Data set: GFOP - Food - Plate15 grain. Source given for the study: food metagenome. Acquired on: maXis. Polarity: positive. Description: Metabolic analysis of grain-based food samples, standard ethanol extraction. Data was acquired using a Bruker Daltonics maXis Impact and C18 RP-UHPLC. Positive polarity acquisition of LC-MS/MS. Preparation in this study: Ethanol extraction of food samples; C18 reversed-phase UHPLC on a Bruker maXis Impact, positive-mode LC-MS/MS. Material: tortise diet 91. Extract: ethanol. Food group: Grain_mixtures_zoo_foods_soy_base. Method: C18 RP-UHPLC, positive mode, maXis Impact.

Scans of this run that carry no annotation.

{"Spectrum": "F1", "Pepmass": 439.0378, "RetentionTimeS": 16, "mz": [365.105, 203.052, 96.921, 185.042, 366.108, 381.078, 98.918, 379.121, 367.107, 204.055, 277.090, 80.948, 383.075, 112.888, 186.047, 221.056, 380.127], "intensity": [100, 55, 30, 23, 16, 15, 12, 6, 3, 3, 3, 2, 2, 1, 1, 1, 1]}

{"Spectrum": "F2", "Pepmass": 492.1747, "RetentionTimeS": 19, "mz": [150.058, 133.031, 104.053, 151.060, 152.054, 102.055, 134.034, 148.061, 135.026, 130.050, 105.055, 365.103], "intensity": [100, 34, 23, 7, 7, 4, 3, 2, 2, 1, 1, 1]}

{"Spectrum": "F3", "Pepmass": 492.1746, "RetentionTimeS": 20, "mz": [150.058, 133.031, 104.052, 151.061, 152.054, 102.055, 134.035, 135.028, 106.049, 105.055], "intensity": [100, 36, 21, 7, 5, 4, 3, 2, 1, 1]}

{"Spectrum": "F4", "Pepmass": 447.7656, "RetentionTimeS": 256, "mz": [445.205, 333.078, 446.208, 133.086, 89.060, 334.081, 144.077, 335.093, 177.111, 166.090, 221.139, 285.076], "intensity": [100, 32, 20, 9, 7, 5, 5, 4, 4, 3, 2, 2]}

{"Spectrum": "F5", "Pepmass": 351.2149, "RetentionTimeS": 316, "mz": [351.213, 333.204, 187.121, 297.139, 245.149], "intensity": [100, 23, 8, 7, 6]}

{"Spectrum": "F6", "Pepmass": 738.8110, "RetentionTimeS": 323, "mz": [169.049, 523.126, 109.028, 497.084, 127.038, 488.235, 423.081, 479.228, 331.102, 479.727, 461.125, 441.094, 381.065, 557.104, 488.734, 269.057, 480.227, 524.130, 443.115, 347.091, 145.050, 211.059, 184.075, 139.039, 170.053, 110.032, 576.251, 163.058], "intensity": [100, 66, 65, 44, 29, 27, 25, 23, 21, 21, 19, 16, 16, 16, 15, 12, 12, 12, 11, 11, 11, 10, 10, 10, 9, 9, 9, 9]}

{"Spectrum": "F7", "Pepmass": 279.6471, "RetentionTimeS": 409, "mz": [184.073, 104.106, 198.967, 216.979, 125.000, 180.955, 112.991, 131.001, 149.014, 162.948, 154.940, 228.981, 139.032, 190.962, 210.967, 172.951, 136.933, 185.076, 199.975, 246.988, 118.918], "intensity": [100, 55, 34, 31, 29, 26, 26, 22, 22, 20, 17, 16, 15, 13, 11, 11, 9, 8, 7, 7, 6]}

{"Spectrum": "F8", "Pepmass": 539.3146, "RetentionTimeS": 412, "mz": [483.249, 537.306, 104.108, 484.257, 146.982, 337.273], "intensity": [100, 28, 27, 22, 19, 11]}

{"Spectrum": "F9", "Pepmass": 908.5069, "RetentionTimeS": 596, "mz": [305.979, 908.508, 306.982, 283.996, 285.000, 303.986, 307.258, 603.541, 104.107, 604.534, 905.763], "intensity": [100, 53, 29, 6, 5, 5, 5, 5, 4, 4, 4]}

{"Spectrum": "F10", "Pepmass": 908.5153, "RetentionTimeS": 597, "mz": [305.980, 908.508, 306.981, 307.979, 303.978, 269.010, 905.745], "intensity": [100, 56, 29, 7, 6, 5, 4]}

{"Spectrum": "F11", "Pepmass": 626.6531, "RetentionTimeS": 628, "mz": [623.031, 624.034, 541.010, 625.037, 542.009, 478.993, 540.008, 559.023, 477.994, 622.024, 413.976, 415.980, 475.991, 414.978, 455.987, 622.904, 456.981, 291.937, 560.018, 457.990, 351.960, 476.997, 331.952, 624.969, 292.929, 479.994, 290.940, 415.955], "intensity": [100, 59, 11, 9, 8, 6, 5, 4, 3, 3, 3, 3, 2, 2, 2, 2, 2, 2, 2, 2, 2, 2, 2, 2, 1, 1, 1, 1]}

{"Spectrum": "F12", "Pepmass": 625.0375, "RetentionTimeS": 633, "mz": [622.029, 623.032, 540.006, 477.989, 558.017, 393.971, 475.993, 455.988, 413.978, 541.008, 415.973, 331.954], "intensity": [100, 17, 10, 4, 3, 2, 2, 2, 1, 1, 1, 1]}

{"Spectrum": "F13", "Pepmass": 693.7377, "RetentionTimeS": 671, "mz": [438.791, 554.372, 409.266, 621.414, 190.900, 679.461, 496.330, 583.391, 380.248, 117.089, 525.354, 577.525, 409.768, 438.287, 467.333, 641.431, 157.104, 435.290, 437.293, 526.867, 612.910, 447.290, 351.228, 233.177, 612.426, 429.280], "intensity": [100, 96, 85, 73, 71, 69, 64, 63, 60, 56, 55, 51, 50, 50, 47, 47, 46, 44, 43, 43, 41, 41, 40, 39, 39, 38]}

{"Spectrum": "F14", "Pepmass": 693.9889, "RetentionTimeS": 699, "mz": [525.349, 438.285, 467.316, 583.897, 525.857, 409.265, 554.368, 467.810, 233.175, 612.413, 583.385, 496.325, 577.520, 555.376, 447.289, 380.249, 612.907, 691.474, 670.465, 679.451, 448.293, 409.757, 371.238, 553.357], "intensity": [100, 96, 92, 85, 81, 78, 70, 68, 66, 66, 61, 55, 47, 45, 44, 41, 41, 39, 38, 38, 37, 37, 36, 35]}

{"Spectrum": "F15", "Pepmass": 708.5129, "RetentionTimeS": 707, "mz": [607.389, 663.453, 551.329, 495.265, 664.460, 608.393, 552.330, 609.392, 496.272, 665.455, 439.204, 553.348, 708.513, 695.720, 551.227, 307.263], "intensity": [100, 76, 74, 59, 47, 37, 26, 13, 8, 8, 7, 7, 6, 6, 5, 4]}

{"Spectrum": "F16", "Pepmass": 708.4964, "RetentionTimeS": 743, "mz": [706.154, 525.349, 438.282, 525.852, 467.309, 554.371, 583.398, 496.332, 416.283, 554.883, 679.471, 438.788, 496.832, 706.486, 641.450, 487.314], "intensity": [100, 95, 94, 81, 75, 74, 74, 71, 62, 57, 55, 53, 51, 51, 49, 45]}

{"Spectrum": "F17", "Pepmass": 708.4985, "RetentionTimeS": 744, "mz": [496.329, 409.266, 583.896, 554.377, 438.290, 493.330, 583.391, 612.917, 641.425, 380.246, 409.772, 377.242, 641.937, 554.867, 670.451, 473.980, 699.975, 525.344, 467.808, 525.850], "intensity": [100, 97, 77, 70, 63, 61, 60, 59, 57, 54, 50, 49, 48, 46, 46, 44, 42, 41, 40, 39]}

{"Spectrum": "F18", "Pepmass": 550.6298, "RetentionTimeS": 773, "mz": [550.628, 298.348, 296.333], "intensity": [100, 5, 4]}

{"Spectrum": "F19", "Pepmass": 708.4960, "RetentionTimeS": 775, "mz": [467.303, 525.350, 380.246, 554.370, 612.413, 554.875, 409.268, 670.462, 496.325, 435.289, 612.917, 563.369, 525.849, 583.391, 351.228, 496.830, 670.957, 416.275, 621.423, 175.133, 473.979, 590.402, 435.954, 438.789, 699.993, 233.175, 438.296, 532.693], "intensity": [100, 99, 89, 84, 69, 67, 64, 59, 53, 49, 49, 47, 45, 44, 43, 42, 42, 36, 35, 33, 33, 32, 31, 31, 31, 30, 30, 30]}

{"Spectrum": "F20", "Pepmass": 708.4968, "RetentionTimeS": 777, "mz": [525.350, 554.370, 467.308, 641.435, 583.395, 186.123, 438.282, 612.409, 409.769, 117.093, 670.973, 467.818, 409.264, 496.328, 641.932, 679.463, 554.877, 505.331, 700.494, 439.289, 583.889, 563.374, 396.924, 532.357, 642.437, 380.247, 435.271, 612.911], "intensity": [100, 88, 72, 72, 70, 67, 65, 65, 60, 56, 49, 48, 47, 47, 47, 46, 44, 43, 43, 40, 39, 39, 38, 38, 38, 38, 36, 36]}

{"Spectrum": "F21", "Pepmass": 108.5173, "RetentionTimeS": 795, "mz": [99.948, 97.010, 88.003, 87.004, 101.947, 57.938, 106.014, 102.956, 90.944, 97.954], "intensity": [100, 86, 43, 40, 35, 31, 29, 26, 25, 17]}
